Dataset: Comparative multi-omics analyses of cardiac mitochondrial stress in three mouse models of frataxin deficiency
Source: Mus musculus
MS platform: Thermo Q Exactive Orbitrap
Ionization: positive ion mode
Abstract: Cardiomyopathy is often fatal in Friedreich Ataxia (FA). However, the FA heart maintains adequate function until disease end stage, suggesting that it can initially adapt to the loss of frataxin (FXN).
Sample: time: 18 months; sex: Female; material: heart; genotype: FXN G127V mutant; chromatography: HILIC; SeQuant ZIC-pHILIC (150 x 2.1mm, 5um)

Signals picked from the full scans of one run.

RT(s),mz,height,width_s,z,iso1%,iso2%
330,200.144,4.9e4,29,-,-,-
330,140.069,3.3e4,30,-,-,-
332,137.059,2.3e5,28,-,-,-
332,188.092,8.0e4,28,-,-,-
332,760.220,4.2e4,50,-,-,-
332,112.087,3.5e4,47,-,-,-
333,212.059,2.0e5,12,-,-,-
333,117.139,1.7e5,15,-,-,-
333,136.056,8.9e4,24,-,-,-
336,298.186,2.0e5,12,1,11,-
336,206.102,1.4e5,28,-,-,-
336,224.165,1.2e5,31,-,-,-
336,196.097,1.1e5,19,-,-,-
336,253.128,9.8e4,14,-,-,-
336,119.090,7.7e4,64,-,-,-
336,123.079,6.0e4,41,-,-,-
336,136.068,5.9e4,10,-,-,-
336,290.196,5.2e4,23,-,-,-
336,106.086,3.3e4,36,-,-,-
336,153.090,3.2e4,12,-,-,-
337,190.107,3.8e5,14,1,9,-
337,113.071,1.2e5,19,-,-,-
337,302.160,8.5e4,17,-,-,-
337,162.076,5.2e4,17,-,-,-
337,220.064,4.3e4,13,-,-,-
337,200.165,3.3e4,17,-,-,-
338,275.110,1.9e5,12,-,-,-
338,270.155,1.4e5,14,-,-,-
338,252.108,8.6e4,15,-,-,-
338,207.124,3.6e4,40,-,-,-
339,247.004,7.5e4,34,-,-,-
339,266.196,4.1e4,16,-,-,-
341,122.547,9.9e4,5,-,-,-
341,196.064,8.7e4,17,-,-,-
342,136.112,9.7e4,34,-,-,-
342,195.113,5.7e4,17,-,-,-
343,114.059,4.6e4,10,-,-,-
345,114.060,9.6e4,12,-,-,-
345,198.011,5.6e4,37,-,-,-
345,209.052,4.2e4,36,-,-,-
345,685.203,3.8e4,95,-,-,-
345,114.074,3.6e4,18,-,-,-
346,274.165,2.5e5,17,-,-,-
346,326.207,1.4e5,50,1,21,-
346,238.987,3.8e4,31,-,-,-
346,271.093,3.7e4,13,-,-,-
346,252.159,3.6e4,34,-,-,-
347,115.063,4.4e5,17,1,5,-
347,222.005,3.4e5,47,-,-,-
347,249.107,2.3e5,13,1,8,-
347,177.075,1.8e5,17,-,-,-
347,152.022,1.5e5,19,-,-,-
347,228.123,1.0e5,21,-,-,-
347,253.061,9.9e4,14,-,-,-
347,262.982,9.4e4,36,-,-,-
347,170.118,5.2e4,17,-,-,-
347,188.128,4.3e4,27,-,-,-
347,173.092,3.5e4,34,-,-,-
347,237.083,3.2e4,13,-,-,-
350,114.062,2.3e5,16,-,-,-
350,114.072,1.0e5,14,-,-,-
350,279.131,6.3e4,12,-,-,-
350,86.071,5.8e4,18,-,-,-
350,365.120,3.6e4,12,-,-,-
351,190.045,8.6e4,12,-,-,-
351,126.022,5.1e4,19,-,-,-
351,200.997,3.4e4,45,-,-,-
352,175.144,3.1e5,14,-,-,-
352,192.102,2.0e5,26,-,-,-
352,128.953,1.4e5,56,-,-,-
352,206.028,1.1e5,46,-,-,-
352,318.191,6.3e4,22,-,-,-
352,130.123,6.1e4,25,-,-,-
352,266.081,5.0e4,13,-,-,-
354,174.076,5.4e4,36,-,-,-
354,182.081,4.9e4,18,-,-,-
354,184.003,3.8e4,41,-,-,-
355,260.149,5.9e4,16,-,-,-
355,181.015,5.0e4,90,-,-,-
355,179.994,4.8e4,30,-,-,-
355,183.025,3.4e4,50,-,-,-
356,100.112,8.1e4,27,-,-,-
356,233.197,5.5e4,12,-,-,-
356,218.124,3.6e4,8,-,-,-
356,182.026,3.5e4,54,-,-,-
358,208.097,1.2e5,15,-,-,-
358,146.111,1.0e5,9,-,-,-
358,224.088,5.3e4,53,-,-,-
358,146.110,4.6e4,18,-,-,-
359,270.170,1.7e5,18,1,16,-
359,146.122,1.1e5,11,-,-,-
359,235.129,7.6e4,18,-,-,-
359,212.074,5.2e4,13,-,-,-
359,366.214,4.2e4,18,-,-,-
360,159.065,4.9e4,13,-,-,-
360,204.995,3.8e4,49,-,-,-
361,240.120,1.5e5,13,-,-,-
361,122.547,1.2e5,5,-,-,-
361,170.096,1.0e5,26,-,-,-
361,124.024,8.6e4,55,-,-,-
